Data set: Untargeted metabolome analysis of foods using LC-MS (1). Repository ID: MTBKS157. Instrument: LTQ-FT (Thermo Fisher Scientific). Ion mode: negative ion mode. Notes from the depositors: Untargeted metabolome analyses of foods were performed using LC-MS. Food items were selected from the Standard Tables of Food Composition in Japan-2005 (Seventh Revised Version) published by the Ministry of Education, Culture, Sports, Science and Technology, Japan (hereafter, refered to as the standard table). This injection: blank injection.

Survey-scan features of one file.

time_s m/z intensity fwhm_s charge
4993 788.440 9.0e2 18 -
4993 506.106 8.6e2 30 -
4996 494.124 2.3e3 21 -
4996 394.612 2.1e3 30 -
4996 794.477 2.1e3 18 1
4996 454.153 1.6e3 24 -
4996 460.379 1.4e3 21 -
4996 920.746 1.3e3 27 -
4996 502.231 1.3e3 27 -
4996 844.460 1.3e3 21 -
4996 456.150 1.3e3 21 -
4996 1354.020 1.2e3 24 -
4996 844.398 1.1e3 27 1
4996 794.442 9.9e2 21 -
4996 470.148 8.3e2 27 -
4999 552.454 2.1e3 21 -
4999 424.965 2.0e3 27 -
4999 514.165 1.5e3 21 -
4999 804.506 1.5e3 21 -
4999 504.109 9.1e2 24 -
4999 368.305 8.9e2 27 -
4999 422.266 7.3e2 15 -
5002 424.974 1.4e3 52 -
5002 394.623 1.2e3 21 -
5002 321.226 7.1e2 93 -
5005 314.242 8.2e2 50 -
5009 311.223 2.5e3 193 -
5009 690.587 2.4e3 25 -
5009 613.856 2.3e3 28 -
5009 460.394 9.9e2 28 -
5012 552.474 1.5e3 28 -
5012 327.218 1.1e3 199 -
5012 1104.930 9.1e2 19 -
5012 920.780 8.5e2 19 -
5012 431.242 8.0e2 66 -
5012 443.242 7.1e2 41 -
5015 394.632 1.2e3 22 -
5015 1381.146 1.1e3 19 -
5015 460.403 9.6e2 22 -
5018 613.888 1.3e3 19 -
5018 690.620 1.2e3 22 -
5018 552.498 8.8e2 16 -
5018 551.146 7.5e2 25 -
5018 522.120 7.2e2 34 -
5021 862.408 9.7e2 133 -
5024 690.605 1.9e3 19 -
5024 613.874 1.7e3 13 -
5024 340.240 9.7e2 47 -
5024 424.994 7.9e2 22 -
5024 486.143 7.8e2 37 -
5031 311.169 2.0e3 215 -
5031 329.234 1.5e3 66 -
5034 461.235 1.2e3 69 -
5034 241.181 9.0e2 65 -
5034 397.255 8.2e2 35 -
5037 690.571 2.3e3 32 -
5040 789.221 1.8e3 35 -
5040 347.244 1.0e3 72 -
5043 475.214 1.6e3 72 -
5043 257.212 7.3e2 105 -
5046 325.184 2.0e3 390 -
5046 358.250 1.8e3 63 -
5046 315.254 1.1e3 63 -
5046 413.231 9.3e2 66 -
5050 429.245 2.1e3 72 -
5050 439.219 1.2e3 47 -
5050 445.221 1.2e3 54 -
5050 502.245 8.0e2 22 -
5053 394.625 1.1e3 25 -
5056 359.263 1.6e3 105 -
5056 424.971 1.6e3 13 -
5056 477.211 7.7e2 44 -
5059 343.231 1.2e3 84 -
5059 507.032 8.0e2 30 -
5062 690.549 2.5e3 16 -
5062 789.195 1.9e3 19 -
5062 690.536 1.1e3 19 -
5062 443.242 9.1e2 31 -
5062 460.371 8.4e2 16 -
5062 727.068 7.9e2 15 -
5062 341.216 7.2e2 95 -
5065 613.818 1.7e3 16 -
5065 613.833 1.4e3 39 -
5065 424.955 8.8e2 22 -
5068 371.226 1.9e3 343 -
5068 394.608 1.4e3 21 -
5068 424.961 1.4e3 21 -
5068 502.226 1.1e3 12 -
5068 502.119 8.8e2 74 -
5068 878.384 7.8e2 106 -
5068 566.117 7.6e2 52 -
5071 375.257 2.1e3 119 -
5071 596.110 1.8e3 45 -
5071 500.122 1.3e3 52 -
5071 219.845 1.0e3 40 -
5071 816.438 9.6e2 42 -
5071 553.143 9.2e2 27 -
5071 578.100 8.6e2 39 -
5071 800.426 8.5e2 23 -
5071 814.402 7.4e2 33 -
5074 560.170 1.6e3 26 -
5074 831.421 1.3e3 33 -
5074 613.874 1.2e3 17 -
5074 424.985 1.2e3 27 -
5074 518.091 1.1e3 42 -
5074 504.109 8.7e2 33 -
5074 552.489 8.0e2 21 -
5074 481.781 7.7e2 36 -
5074 842.119 7.3e2 61 -
5077 424.973 2.1e3 20 -
5077 494.124 2.1e3 26 -
5077 804.506 2.1e3 15 1
5077 394.616 2.0e3 74 -
5077 454.153 1.9e3 26 -
5077 1381.110 1.9e3 33 -
5077 575.144 1.9e3 15 -
5077 920.754 1.7e3 33 -
5077 812.407 1.1e3 33 -
5077 554.135 1.1e3 30 -
5077 564.121 1.1e3 42 -
5077 1078.770 1.0e3 17 1
5077 219.846 9.2e2 18 -
5077 299.026 8.0e2 20 -
5077 368.311 7.7e2 43 -
5077 749.430 7.3e2 64 -
5080 552.462 2.5e3 23 -
5080 514.165 1.7e3 26 -
5080 394.622 1.7e3 17 -
5080 460.385 1.7e3 36 -
5080 518.467 1.6e3 49 -
5080 844.460 1.5e3 23 1
5080 570.199 1.4e3 21 -
5080 1104.903 1.4e3 68 -
5080 598.107 1.3e3 49 -
5080 502.238 1.3e3 36 -
5080 1348.939 1.3e3 39 -
5080 854.490 1.1e3 23 1
5080 1112.678 1.0e3 30 -
5080 548.146 9.2e2 24 -
5080 1089.799 8.7e2 12 -
5080 963.544 8.4e2 74 -
5083 798.429 1.6e3 20 1
5083 832.414 1.5e3 36 1
5083 788.441 1.4e3 26 1
5083 794.441 1.3e3 26 1
5083 460.395 1.2e3 17 -
5083 394.611 1.1e3 39 -
5083 560.133 9.4e2 36 -
5083 575.071 9.1e2 26 -
5083 506.106 8.9e2 33 -
5083 577.067 7.6e2 23 -
5086 424.979 1.5e3 39 -
5086 876.387 1.5e3 74 1
5086 493.130 1.3e3 26 -
5086 502.248 1.0e3 17 -
5086 620.181 9.7e2 26 -
5086 456.150 9.4e2 23 -
5086 610.152 7.5e2 20 -
5086 1118.882 7.2e2 246 -
5089 552.450 9.9e2 42 -
5089 540.093 9.4e2 121 -
5092 277.145 2.0e3 25 -
5092 613.820 1.8e3 19 -
5092 325.221 1.5e3 205 1
5092 359.262 1.5e3 27 -
5092 329.233 1.2e3 43 -
5095 331.249 2.0e3 39 -
5098 408.269 7.4e2 52 -
5105 613.856 2.4e3 12 -
5105 460.390 7.7e2 32 -
5105 314.242 7.2e2 59 -
5108 341.252 1.6e3 127 -
5111 422.266 8.7e2 137 -
5114 299.259 2.3e3 227 1
5117 1381.097 1.4e3 16 -
5117 257.212 7.6e2 93 -
5120 343.231 1.2e3 131 -
5123 613.839 2.4e3 32 -
5123 358.250 2.0e3 35 -
5123 359.262 1.9e3 41 1
5123 789.216 1.7e3 19 -
5123 424.973 1.3e3 29 -
5123 920.748 9.7e2 19 -
5123 1104.888 7.4e2 26 -
5127 329.234 1.1e3 13 -
5130 255.197 1.4e3 149 -
5133 358.250 1.4e3 38 -
5133 341.252 1.3e3 95 -
5139 690.552 2.5e3 19 -
5139 789.200 1.8e3 25 -
5139 552.448 1.6e3 38 -
5139 424.959 1.4e3 22 -
5139 394.606 1.3e3 29 -
5139 920.727 1.0e3 26 -
5139 502.227 1.0e3 48 -
5139 460.374 9.9e2 38 -
5139 285.207 9.4e2 38 -
5139 568.108 8.9e2 13 -
5139 1104.865 8.5e2 16 -
5139 863.411 7.4e2 51 -
